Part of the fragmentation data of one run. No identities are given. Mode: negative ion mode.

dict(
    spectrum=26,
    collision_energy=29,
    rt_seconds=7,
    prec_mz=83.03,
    masses=[82.25, 82.89],
    heights=[433, 10000]
)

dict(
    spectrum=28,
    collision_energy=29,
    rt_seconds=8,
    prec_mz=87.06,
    masses=[85.77, 86.76],
    heights=[589, 10000]
)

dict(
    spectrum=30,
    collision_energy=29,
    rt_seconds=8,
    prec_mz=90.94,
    masses=[70.88, 72.05, 90.79],
    heights=[17, 10, 10000]
)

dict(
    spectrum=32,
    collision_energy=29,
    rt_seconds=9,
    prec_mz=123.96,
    masses=[61.75, 79.54, 104.83, 123.82],
    heights=[10000, 8135, 413, 3879]
)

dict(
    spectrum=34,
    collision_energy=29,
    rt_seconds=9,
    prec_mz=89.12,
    masses=[87.85, 88.81],
    heights=[497, 10000]
)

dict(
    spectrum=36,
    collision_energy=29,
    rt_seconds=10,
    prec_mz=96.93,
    masses=[52.65, 96.71],
    heights=[303, 10000]
)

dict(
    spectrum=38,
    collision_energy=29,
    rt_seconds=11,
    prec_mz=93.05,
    masses=[58.90, 59.98, 92.70],
    heights=[7, 14, 10000]
)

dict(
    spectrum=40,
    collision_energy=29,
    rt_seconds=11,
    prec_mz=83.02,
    masses=[82.77],
    heights=[10000]
)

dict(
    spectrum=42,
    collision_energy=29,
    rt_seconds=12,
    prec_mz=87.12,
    masses=[86.74],
    heights=[10000]
)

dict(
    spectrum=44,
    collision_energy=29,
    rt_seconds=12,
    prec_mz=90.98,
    masses=[72.90, 90.68],
    heights=[13, 10000]
)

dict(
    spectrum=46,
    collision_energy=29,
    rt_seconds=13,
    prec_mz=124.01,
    masses=[61.66, 78.92, 79.66, 104.71, 123.82],
    heights=[10000, 1032, 4814, 1222, 3774]
)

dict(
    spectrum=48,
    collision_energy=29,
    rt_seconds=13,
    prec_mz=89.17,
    masses=[58.89],
    heights=[10000]
)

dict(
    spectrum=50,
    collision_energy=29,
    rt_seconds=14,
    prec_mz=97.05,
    masses=[52.73, 96.71],
    heights=[293, 10000]
)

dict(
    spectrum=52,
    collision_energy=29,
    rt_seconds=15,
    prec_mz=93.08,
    masses=[91.76, 92.68],
    heights=[418, 10000]
)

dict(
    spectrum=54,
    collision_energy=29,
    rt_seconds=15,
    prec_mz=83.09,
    masses=[82.73],
    heights=[10000]
)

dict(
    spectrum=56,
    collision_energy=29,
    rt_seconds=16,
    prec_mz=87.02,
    masses=[85.94, 86.90],
    heights=[1142, 10000]
)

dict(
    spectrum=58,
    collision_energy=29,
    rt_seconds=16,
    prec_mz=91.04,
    masses=[89.82, 90.78],
    heights=[640, 10000]
)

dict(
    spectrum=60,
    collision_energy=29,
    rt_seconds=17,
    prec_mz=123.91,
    masses=[59.64, 61.78, 79.63, 104.86, 123.82],
    heights=[536, 10000, 6743, 472, 2681]
)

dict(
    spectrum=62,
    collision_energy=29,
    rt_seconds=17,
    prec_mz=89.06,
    masses=[88.27, 88.88],
    heights=[3210, 10000]
)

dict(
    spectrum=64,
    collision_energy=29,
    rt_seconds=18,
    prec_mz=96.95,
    masses=[52.65, 96.63],
    heights=[346, 10000]
)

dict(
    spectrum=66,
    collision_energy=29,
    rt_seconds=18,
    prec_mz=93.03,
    masses=[58.90, 61.91, 72.94, 90.91, 92.81],
    heights=[4, 8, 51, 7, 10000]
)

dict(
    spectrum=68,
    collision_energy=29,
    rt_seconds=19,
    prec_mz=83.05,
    masses=[82.75],
    heights=[10000]
)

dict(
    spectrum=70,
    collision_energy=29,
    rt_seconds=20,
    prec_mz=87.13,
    masses=[85.89, 86.75],
    heights=[317, 10000]
)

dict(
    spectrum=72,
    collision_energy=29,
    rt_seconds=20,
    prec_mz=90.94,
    masses=[90.06, 90.74],
    heights=[975, 10000]
)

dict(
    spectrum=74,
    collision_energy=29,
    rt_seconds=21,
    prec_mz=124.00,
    masses=[61.67, 78.99, 79.69, 104.95, 123.81],
    heights=[10000, 1672, 4688, 578, 4021]
)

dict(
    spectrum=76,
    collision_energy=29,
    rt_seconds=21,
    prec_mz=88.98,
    masses=[87.80, 88.89],
    heights=[1021, 10000]
)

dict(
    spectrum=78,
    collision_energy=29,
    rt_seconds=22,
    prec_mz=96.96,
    masses=[52.66, 96.65],
    heights=[376, 10000]
)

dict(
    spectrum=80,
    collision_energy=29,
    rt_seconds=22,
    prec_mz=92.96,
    masses=[60.90, 92.78],
    heights=[49, 10000]
)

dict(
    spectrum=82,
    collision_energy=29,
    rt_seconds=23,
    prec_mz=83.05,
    masses=[82.05, 82.74],
    heights=[285, 10000]
)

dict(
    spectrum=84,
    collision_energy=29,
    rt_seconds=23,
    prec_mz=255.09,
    masses=[148.01, 161.04, 167.55, 170.72, 182.29, 185.83, 195.97, 196.84, 209.44, 210.92, 213.08, 224.45, 231.92, 236.00, 237.00, 237.71, 239.11, 255.40],
    heights=[420, 335, 2000, 409, 1132, 1801, 530, 609, 1366, 2593, 586, 419, 863, 1143, 3560, 422, 1305, 10000]
)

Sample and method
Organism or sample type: Nicotiana tabacum
Method: LC-MS negative ion mode, Thermo LTQ
Material: leaf
Strain: White Burley
Title: M-CMV infected Nicotiana tabacum
Accession: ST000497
